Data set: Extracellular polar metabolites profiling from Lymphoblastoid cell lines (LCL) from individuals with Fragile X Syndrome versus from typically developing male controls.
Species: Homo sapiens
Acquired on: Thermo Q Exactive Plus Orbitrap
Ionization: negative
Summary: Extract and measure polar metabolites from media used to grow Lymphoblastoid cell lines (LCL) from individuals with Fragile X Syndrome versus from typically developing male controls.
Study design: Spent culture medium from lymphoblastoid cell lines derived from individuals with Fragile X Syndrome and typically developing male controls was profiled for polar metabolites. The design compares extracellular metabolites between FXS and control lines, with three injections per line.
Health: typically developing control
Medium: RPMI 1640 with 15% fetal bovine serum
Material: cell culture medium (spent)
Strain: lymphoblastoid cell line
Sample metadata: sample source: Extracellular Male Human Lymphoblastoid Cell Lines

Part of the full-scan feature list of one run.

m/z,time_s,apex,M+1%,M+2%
117.020,174,2.2e5,-,-
94.040,174,9.7e4,-,-
84.019,174,8.9e4,-,-
119.035,174,8.4e4,-,-
139.014,174,7.3e4,-,-
164.057,174,6.4e4,-,-
76.987,174,6.3e4,-,-
109.003,174,6.0e4,-,-
181.051,174,5.7e4,-,-
122.054,174,5.7e4,-,-
121.003,174,5.7e4,-,-
137.054,174,5.2e4,-,-
112.003,174,5.1e4,-,-
96.044,174,5.1e4,-,-
192.077,174,5.1e4,-,-
131.060,174,5.0e4,-,-
95.060,175,7.9e4,-,-
121.059,175,7.4e4,-,-
178.072,175,6.0e4,-,-
219.088,175,5.7e4,-,-
170.071,175,5.1e4,-,-
175.025,175,5.1e4,-,-
124.014,175,5.0e4,-,-
84.044,175,4.8e4,-,-
99.055,175,4.8e4,-,-
115.039,177,2.8e5,-,-
158.081,177,2.5e5,-,-
126.018,177,7.8e4,-,-
123.066,177,7.6e4,-,-
122.024,177,6.2e4,-,-
168.041,177,5.7e4,-,-
92.994,177,5.3e4,-,-
112.050,177,4.9e4,-,-
146.024,177,4.8e4,-,-
176.065,177,4.6e4,-,-
184.960,178,9.1e4,-,-
73.016,178,7.0e4,-,-
94.037,178,6.8e4,-,-
102.055,178,5.1e4,-,-
127.075,178,4.6e4,-,-
219.175,180,6.0e4,-,-
194.056,180,5.3e4,-,-
110.999,181,7.3e4,-,-
106.043,183,6.3e4,-,-
134.912,183,5.2e4,-,-
132.048,184,1.3e5,-,-
117.020,184,1.3e5,-,-
197.082,184,1.0e5,-,-
188.082,184,5.9e4,-,-
263.029,184,5.5e4,-,-
72.992,184,4.9e4,-,-
107.060,184,4.6e4,-,-
207.088,184,4.6e4,-,-
180.015,186,8.5e4,-,-
176.071,186,5.3e4,-,-
115.002,187,9.6e4,-,-
189.067,187,6.5e4,-,-
200.032,189,4.8e4,-,-
277.976,190,1.1e5,7,-
121.028,191,4.7e5,-,-
84.027,191,1.3e5,-,-
156.066,191,8.2e4,-,-
151.070,191,7.2e4,-,-
186.041,191,5.8e4,-,-
125.071,191,5.4e4,-,-
103.998,191,5.3e4,-,-
519.124,191,5.3e4,-,-
79.955,191,5.0e4,-,-
72.008,191,4.8e4,-,-
134.060,193,3.0e5,-,-
144.045,193,9.3e4,-,-
161.913,193,8.8e4,-,-
123.044,193,5.8e4,-,-
209.045,193,5.6e4,-,-
353.067,193,5.5e4,-,-
215.057,193,4.7e4,-,-
135.011,194,2.2e5,-,-
79.956,194,5.7e4,-,-
216.853,194,5.6e4,-,-
215.104,194,5.4e4,-,-
316.890,194,4.8e4,-,-
438.027,195,1.3e5,25,-
729.088,196,3.2e5,41,-
375.031,196,2.9e5,-,-
198.513,196,1.2e5,-,-
415.023,196,1.0e5,23,8
102.055,196,5.6e4,-,-
178.073,196,5.4e4,-,-
271.095,196,5.3e4,-,-
452.974,197,7.3e4,34,-
353.067,197,5.8e4,-,-
117.020,199,2.0e5,-,-
242.013,199,1.0e5,-,-
219.088,199,9.3e4,-,-
106.044,199,8.6e4,-,-
452.096,199,8.6e4,-,-
122.043,199,8.4e4,-,-
187.081,199,7.9e4,-,-
376.034,199,6.1e4,-,-
73.016,199,6.1e4,-,-
